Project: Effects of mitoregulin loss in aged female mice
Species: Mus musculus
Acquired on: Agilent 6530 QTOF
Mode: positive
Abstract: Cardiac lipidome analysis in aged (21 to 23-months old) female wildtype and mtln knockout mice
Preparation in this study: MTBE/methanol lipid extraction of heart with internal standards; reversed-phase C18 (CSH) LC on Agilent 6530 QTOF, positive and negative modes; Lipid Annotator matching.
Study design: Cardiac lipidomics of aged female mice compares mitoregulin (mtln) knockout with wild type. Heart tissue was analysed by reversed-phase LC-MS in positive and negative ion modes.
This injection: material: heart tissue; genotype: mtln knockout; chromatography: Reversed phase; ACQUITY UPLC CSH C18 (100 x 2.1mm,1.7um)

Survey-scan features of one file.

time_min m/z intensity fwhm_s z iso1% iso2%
4.54 381.297 2.7e4 5 1 21 -
4.54 739.606 2.5e4 4 1 43 13
4.60 336.326 1.3e5 4 1 22 -
4.69 716.402 1.9e5 4 1 50 19
4.69 786.480 7.8e4 4 1 53 23
4.69 800.495 2.7e4 4 1 56 25
4.70 357.301 3.7e4 4 1 25 5
4.70 379.282 3.4e4 4 1 24 -
4.72 391.285 5.7e4 6 1 25 -
4.72 413.267 3.9e4 6 1 27 -
4.76 468.443 7.3e5 5 1 30 5
4.78 371.317 2.0e5 4 1 22 3
4.78 393.299 1.1e5 4 1 24 4
4.78 458.421 3.3e4 4 1 34 -
4.78 388.343 2.8e4 5 1 26 -
4.86 723.590 7.4e4 5 1 44 11
4.86 362.300 5.5e4 5 2 48 -
4.91 722.433 6.6e4 4 1 40 10
4.91 708.417 6.0e4 4 1 40 11
4.91 638.338 4.7e4 4 1 37 -
4.91 756.506 3.6e4 4 1 49 14
4.91 643.294 3.1e4 4 1 37 8
4.99 584.453 7.7e4 5 1 34 8
4.99 512.468 3.3e4 5 1 35 8
4.99 407.350 2.7e4 4 1 26 4
5.04 350.343 2.4e5 4 1 24 3
5.07 723.589 1.0e5 5 1 44 11
5.07 362.299 5.1e4 5 2 45 -
5.09 540.428 1.3e6 4 1 35 6
5.13 312.326 3.2e4 5 1 23 -
5.14 649.662 4.6e4 4 1 46 11
5.17 675.679 4.2e6 5 1 50 13
5.17 338.343 4.1e6 5 1 24 3
5.17 355.368 2.5e4 5 1 31 -
5.18 360.324 9.5e4 6 1 24 -
5.18 697.659 7.5e4 6 1 47 11
5.18 344.350 4.7e4 6 1 25 3
5.18 681.686 4.3e4 6 1 47 11
5.52 503.889 4.5e4 6 2 65 -
5.60 103.131 1.2e5 195 - - -
5.61 801.553 2.9e4 4 1 72 24
5.67 102.128 1.5e6 205 - - -
5.72 751.621 4.9e4 5 1 47 12
5.72 376.315 3.5e4 6 2 49 -
5.73 828.556 1.1e5 6 1 50 14
5.74 503.889 4.7e4 6 2 67 -
5.75 117.146 2.6e4 168 - - -
5.79 823.606 1.0e5 5 1 48 15
5.79 412.308 4.0e4 5 2 55 -
5.80 670.470 1.8e5 5 1 42 10
5.80 740.548 9.4e4 5 1 48 12
5.80 754.561 3.5e4 5 1 48 14
5.82 116.143 3.4e5 171 - - -
5.82 554.442 4.5e4 5 1 36 7
5.88 878.572 1.9e5 6 1 56 16
5.90 696.485 1.3e5 5 1 44 11
5.90 766.563 7.2e4 5 1 50 14
5.90 612.484 4.7e4 5 1 36 9
5.91 780.575 2.9e4 4 1 47 15
5.95 778.541 1.9e5 6 1 47 -
5.97 130.159 3.9e4 198 - - -
5.99 340.357 2.8e4 4 1 25 -
6.00 366.373 6.7e4 5 1 27 4
6.00 751.620 6.7e4 5 1 47 13
6.00 376.314 3.4e4 5 2 45 -
6.01 701.560 3.5e4 8 1 42 11
6.03 780.555 9.7e4 7 1 44 12
6.04 568.460 8.6e5 6 1 37 7
6.07 854.572 2.1e5 5 1 53 15
6.07 876.553 2.7e4 6 1 55 -
6.08 804.557 5.6e5 9 1 50 -
6.08 826.538 7.4e4 7 1 49 17
6.13 880.586 7.0e4 6 1 54 16
6.13 864.589 2.8e4 7 1 62 19
6.19 852.554 2.1e5 12 1 51 -
6.23 830.574 1.1e7 6 1 55 17
6.23 830.797 7.1e5 5 1 52 -
6.23 1660.135 4.2e5 5 1 110 60
6.23 832.939 4.1e4 6 - - -
6.25 762.512 1.1e5 5 1 44 13
6.26 812.527 2.6e4 4 1 54 -
6.27 730.540 8.4e4 6 1 41 10
6.29 689.560 5.8e4 6 1 40 9
6.33 858.484 1.4e5 6 1 63 30
6.33 928.562 8.0e4 6 1 69 33
6.33 942.576 3.2e4 6 1 67 33
6.36 792.557 4.8e5 7 1 49 13
6.36 814.538 4.4e4 5 1 49 20
6.36 553.896 2.9e4 6 2 70 -
6.42 756.556 3.1e5 11 1 44 10
6.43 788.526 1.2e6 6 1 52 -
6.43 780.556 5.6e5 6 1 48 -
6.43 790.553 2.1e5 5 - - -
6.43 791.568 6.7e4 6 - - -
6.43 810.512 4.9e4 7 1 49 -
6.43 1576.039 4.7e4 4 1 102 55
6.43 1594.083 2.6e4 5 1 99 53
6.44 806.572 2.0e6 6 1 52 15
6.44 856.586 1.9e5 6 1 54 16
6.46 828.552 5.6e4 9 1 47 -
6.48 832.586 4.4e5 6 1 48 13
6.50 818.571 2.5e5 7 1 51 14
6.51 764.547 6.2e4 7 1 43 -
6.56 782.573 1.5e6 7 1 50 13
6.56 814.575 1.2e5 6 1 51 -
6.57 804.554 1.2e5 8 1 47 -
6.59 768.569 1.1e5 6 - - -
6.61 698.500 1.4e5 5 1 43 11
6.64 764.529 3.7e4 6 1 46 -
6.65 816.586 4.7e4 9 1 49 -
6.68 744.555 6.6e4 4 1 45 13
6.68 725.558 6.0e4 3 1 44 -
6.68 794.570 5.2e4 6 1 47 14
6.68 776.547 4.4e4 4 1 56 -
6.69 828.553 1.2e5 4 1 49 -
6.69 822.600 2.6e4 5 1 50 17
6.70 703.578 1.6e6 5 1 45 10
6.70 759.587 2.7e4 4 1 46 -
6.71 1509.141 1.0e5 5 1 95 43
6.75 1612.138 2.1e6 8 1 104 58
6.75 808.802 2.2e5 9 - - -
6.75 808.942 9.2e4 9 - - -
6.76 806.575 2.2e7 10 1 58 18
6.76 806.788 1.6e6 9 - - -
6.81 772.531 1.9e5 6 1 47 12
6.81 1578.091 3.3e4 6 1 103 54
6.82 706.541 1.4e5 7 1 38 9
6.84 1638.151 4.2e5 6 1 107 58
6.85 738.649 1.3e5 8 1 42 10
6.87 832.588 5.0e6 6 1 54 16
6.87 828.553 1.9e5 6 1 48 27
6.87 1664.163 8.7e4 4 1 108 57
6.88 854.569 1.1e5 5 1 52 15
6.88 770.569 3.4e4 8 1 47 -
6.89 729.592 1.7e5 6 1 44 11
6.90 102.128 8.1e5 7 1 7 -
6.90 116.143 1.9e5 7 1 8 -
6.90 837.549 1.3e5 5 - - -
6.90 118.122 3.4e4 7 1 8 -
6.91 732.556 5.9e5 6 1 43 12
6.91 369.351 4.5e4 9 1 29 5
6.93 604.369 9.8e4 5 1 47 22
6.93 587.343 5.7e4 5 1 48 25
6.93 427.251 5.1e4 5 1 34 15
6.93 804.556 4.5e4 9 1 48 -
6.94 1588.131 7.1e4 6 1 99 -
6.94 1570.084 4.5e4 6 1 98 -
6.94 1596.099 2.5e4 6 1 100 -
6.95 904.592 1.8e5 6 1 49 15
6.95 887.564 3.1e4 6 1 56 16
6.96 858.602 9.3e4 7 1 53 16
6.97 782.572 1.1e7 7 1 51 14
6.97 764.525 5.2e6 7 1 49 14
6.97 782.787 6.7e5 7 1 48 12
6.97 1528.042 3.9e5 5 1 97 48
6.97 1546.089 3.5e5 5 1 98 49
6.97 1564.136 3.0e5 6 1 99 49
6.97 786.569 4.9e4 6 - - -
6.97 784.927 3.4e4 6 - - -
6.97 766.745 3.2e4 5 - - -
7.02 1590.150 1.6e5 5 1 95 45
7.03 1572.108 1.5e5 6 1 99 49
7.03 1616.161 5.0e4 6 1 92 46
7.03 810.812 3.3e4 4 - - -
7.04 808.588 4.7e6 7 1 52 15
7.04 705.592 1.3e5 6 1 41 10
7.04 1554.059 1.3e5 4 1 102 50
7.07 1598.133 1.2e5 5 1 101 49
7.08 1540.114 6.7e4 6 1 73 -
7.09 790.570 6.1e6 5 1 52 -
7.09 766.561 4.3e5 5 1 40 10
7.09 1567.151 7.5e4 6 1 47 -
7.09 1539.079 3.2e4 6 - - -
7.10 749.534 7.8e4 7 1 42 -
7.10 577.520 6.0e4 7 1 40 9
7.12 758.573 8.3e6 8 1 48 13
7.12 758.787 5.0e5 5 1 46 11
7.12 1548.130 3.3e5 5 1 99 51
7.13 1516.136 1.9e5 5 1 95 44
7.14 812.553 4.4e4 9 1 49 -
7.15 780.555 4.3e4 9 1 47 -
7.17 717.591 7.7e4 6 1 42 11
7.17 1542.147 6.1e4 6 1 88 43
7.17 1575.148 5.2e4 6 - - -
7.17 586.439 5.0e4 6 1 40 9
7.17 687.559 3.2e4 5 1 45 12
7.17 1578.153 3.1e4 8 1 90 -
7.17 673.543 3.0e4 5 1 46 11
7.19 820.589 1.3e6 6 1 54 15
7.20 816.592 7.7e5 6 1 52 -
7.21 784.588 3.4e6 7 1 49 14
7.21 740.525 3.2e5 6 1 43 10
7.21 1569.163 3.0e4 6 1 53 24
7.22 1576.157 3.5e4 9 1 75 -
7.25 720.556 1.6e5 6 1 40 9
7.25 846.602 5.2e4 7 1 54 17
7.26 792.593 2.2e6 7 1 50 -
7.26 814.573 3.9e4 6 1 49 -
7.32 753.617 1.8e6 7 1 45 12
7.32 818.608 4.0e5 8 1 50 -
